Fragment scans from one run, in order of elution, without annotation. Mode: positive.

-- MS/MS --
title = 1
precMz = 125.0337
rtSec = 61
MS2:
83.0631=6
84.9621=100
85.0358=4
102.9734=16
120.9828=6

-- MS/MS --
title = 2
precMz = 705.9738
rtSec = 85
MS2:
232.8496=7
375.3284=8
398.9605=6
421.1254=5
439.0168=6
469.1753=5
533.2443=11
539.8698=7
556.9364=6
566.1591=5
635.3455=5
643.0383=5
644.0146=100
644.0684=8
645.0203=8
646.0164=15
650.6462=7
705.9824=28

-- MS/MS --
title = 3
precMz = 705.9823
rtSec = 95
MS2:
194.9296=7
199.0740=5
246.8802=6
330.9472=5
422.7531=7
553.8083=8
586.8519=9
598.0375=6
602.0421=12
612.6122=5
621.1943=7
622.0388=10
643.8503=5
644.0103=100
644.9825=8
657.9849=8
704.0728=6
705.9807=15

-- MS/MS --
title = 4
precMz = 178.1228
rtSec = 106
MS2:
80.9939=7
91.0592=8
105.0740=10
119.0521=19
136.0910=6
141.9576=6
158.9650=8
160.9637=6
161.1169=10
178.1260=100

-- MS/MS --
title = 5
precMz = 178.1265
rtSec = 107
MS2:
84.9634=7
119.0398=6
120.0544=5
132.9785=5
136.9274=5
149.0155=10
150.0116=4
158.9777=14
159.0162=8
178.1237=100

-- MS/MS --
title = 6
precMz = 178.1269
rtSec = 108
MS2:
84.9631=5
91.0587=8
119.0499=25
120.0539=14
130.9723=5
144.0003=6
178.1231=100

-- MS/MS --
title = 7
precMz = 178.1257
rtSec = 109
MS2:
91.0431=6
91.0572=11
119.0499=32
130.9683=6
131.0203=5
137.9224=6
158.9668=5
178.1232=100

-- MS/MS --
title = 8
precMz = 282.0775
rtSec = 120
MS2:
154.0704=2
166.0722=1
166.1317=2
167.0766=2
182.0602=15
183.0666=7
196.0725=2
210.0569=10
210.0938=13
211.0212=2
211.0950=2
214.0819=2
217.1317=2
238.0867=51
239.0581=2
239.0925=7
265.2467=1
282.0782=100

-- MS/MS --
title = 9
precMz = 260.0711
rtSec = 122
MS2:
145.0595=58
146.0401=48
148.0925=62
190.9941=35
215.0371=48
228.9832=38
230.9422=44
233.0852=40
245.9311=94
250.8782=44
260.0696=100

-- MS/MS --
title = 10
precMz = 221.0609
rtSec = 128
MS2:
135.0430=9
152.9285=7
153.9667=5
161.0652=7
172.0099=8
174.9698=7
178.1243=9
186.0876=18
205.0060=6
221.0587=100

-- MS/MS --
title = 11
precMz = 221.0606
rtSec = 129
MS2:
108.0698=12
119.0540=5
135.0475=15
144.0684=7
160.9577=4
166.0874=4
179.0404=10
185.0836=27
186.0926=27
189.9249=4
198.1016=4
205.1962=5
211.0457=7
221.0599=100

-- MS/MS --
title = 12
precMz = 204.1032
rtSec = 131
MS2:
85.9629=1
86.0993=1
111.1168=1
120.0468=1
134.0630=1
136.0650=1
148.0799=1
158.9920=2
159.9701=1
162.0209=1
174.0894=2
175.1012=1
176.1091=29
177.0698=1
177.1111=3
179.0027=1
187.0078=1
204.1034=100

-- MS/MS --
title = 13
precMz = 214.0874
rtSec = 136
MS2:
84.9654=7
125.9854=3
126.0099=6
130.9981=5
133.9248=4
137.9641=6
140.9174=4
149.9567=6
153.0554=5
155.0789=6
172.0856=5
184.0457=4
185.0404=3
186.0581=10
187.0584=4
190.0711=9
212.0669=5
214.0875=100

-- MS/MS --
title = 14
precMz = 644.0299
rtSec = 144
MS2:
125.9914=92
172.8507=83
284.0648=50
299.0112=56
390.7618=61
391.9057=100
419.0240=67
429.1595=50
487.9833=61
489.9211=94
509.7054=64
536.6038=86
540.0153=53
580.3859=69
596.7659=56
602.0208=53
604.9518=75
621.1492=64

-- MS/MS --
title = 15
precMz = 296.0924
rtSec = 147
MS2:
96.0179=3
158.9327=3
164.0169=4
167.0767=6
168.0833=5
172.1468=3
180.0778=5
181.0945=3
182.9482=3
227.9522=3
232.9314=3
236.0692=16
239.9838=3
250.9655=3
261.0136=4
268.0641=6
273.9137=4
296.0948=100

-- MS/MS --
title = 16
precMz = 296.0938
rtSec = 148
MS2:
125.0313=4
157.9799=4
163.0368=5
163.1454=5
168.0814=4
180.0826=8
210.0511=4
220.0441=7
229.0641=6
235.1352=5
244.9665=4
253.8920=5
256.9019=4
261.0914=7
266.1461=5
268.0574=15
272.9732=4
296.0953=100

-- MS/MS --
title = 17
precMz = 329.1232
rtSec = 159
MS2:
133.0894=18
155.0629=6
167.0749=6
182.0601=32
210.0567=11
210.0912=30
238.0869=100
239.0906=13
244.1336=7
257.9563=9
271.1169=9
277.0940=6
282.0764=50
284.1299=22
310.1093=58
311.1149=13
312.1182=12
329.1278=28

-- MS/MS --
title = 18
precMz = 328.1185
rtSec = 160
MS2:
182.0620=25
210.0609=15
210.0909=22
211.0999=5
212.1100=9
213.2599=6
231.9464=4
238.0867=66
239.0897=9
254.0836=6
282.0787=27
284.1289=20
285.0229=4
285.1420=6
301.8927=4
310.1052=56
311.1118=8
328.1199=100

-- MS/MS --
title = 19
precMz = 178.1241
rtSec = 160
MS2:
119.0490=20
120.0536=5
136.9304=10
158.9637=5
159.0106=4
166.9775=4
178.1242=100

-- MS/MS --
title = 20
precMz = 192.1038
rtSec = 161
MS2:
107.0764=4
115.0208=7
121.9757=4
129.9452=4
150.0580=5
150.0972=4
167.9785=3
192.1026=100

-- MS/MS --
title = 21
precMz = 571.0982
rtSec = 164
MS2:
146.0713=1
204.0451=1
279.0912=6
293.0145=17
294.0198=2
295.0113=2
301.0739=100
302.0753=15
303.0717=4
326.9889=1
344.9968=2

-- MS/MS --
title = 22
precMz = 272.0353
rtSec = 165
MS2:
92.0517=15
93.0547=1
108.0461=20
109.0503=1
116.0294=6
156.0128=100
157.0153=7
158.0094=4
272.0355=6

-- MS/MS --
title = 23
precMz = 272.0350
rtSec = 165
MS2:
92.0520=12
108.0464=14
116.0293=4
156.0129=100
157.0156=7
158.0091=4
272.0352=7

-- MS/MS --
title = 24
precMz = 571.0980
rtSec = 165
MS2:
156.0125=1
279.0907=2
293.0155=18
301.0743=100
302.0776=11
303.0738=4
326.9934=1

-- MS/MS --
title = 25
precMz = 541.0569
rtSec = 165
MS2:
92.0516=1
108.0453=2
116.0297=2
156.0133=48
157.0164=3
158.0079=1
271.0329=100
272.0347=13
273.0296=8
274.0337=1

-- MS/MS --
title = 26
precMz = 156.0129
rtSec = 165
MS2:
92.0518=100
93.0535=4
106.9982=6
108.0456=71
109.0522=4
110.0614=9
120.0577=12
156.0127=83

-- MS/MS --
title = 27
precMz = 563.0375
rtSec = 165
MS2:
116.0289=2
156.0112=17
157.0162=3
204.0470=3
271.0318=17
272.0059=3
272.0350=7
273.0338=3
279.0941=19
280.0980=3
291.0098=2
293.0148=100
294.0167=14
295.0112=9
308.9828=3
326.9888=5
344.9989=8
363.0098=10

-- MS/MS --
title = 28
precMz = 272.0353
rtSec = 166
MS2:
92.0518=12
108.0463=14
109.0498=1
116.0301=4
156.0128=100
157.0159=7
158.0096=4
272.0350=7

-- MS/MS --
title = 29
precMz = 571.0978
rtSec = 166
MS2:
156.0141=1
279.0970=2
293.0138=19
294.0193=3
295.0150=2
301.0747=100
302.0768=15
303.0740=3
304.0707=1

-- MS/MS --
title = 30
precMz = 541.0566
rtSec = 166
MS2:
108.0458=1
116.0295=2
156.0131=44
157.0153=3
158.0087=2
271.0323=100
272.0354=11
273.0299=6

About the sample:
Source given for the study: Homo sapiens
MS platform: maXis
Study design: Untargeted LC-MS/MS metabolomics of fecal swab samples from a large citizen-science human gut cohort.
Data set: AmericanGut3K dataset
Repository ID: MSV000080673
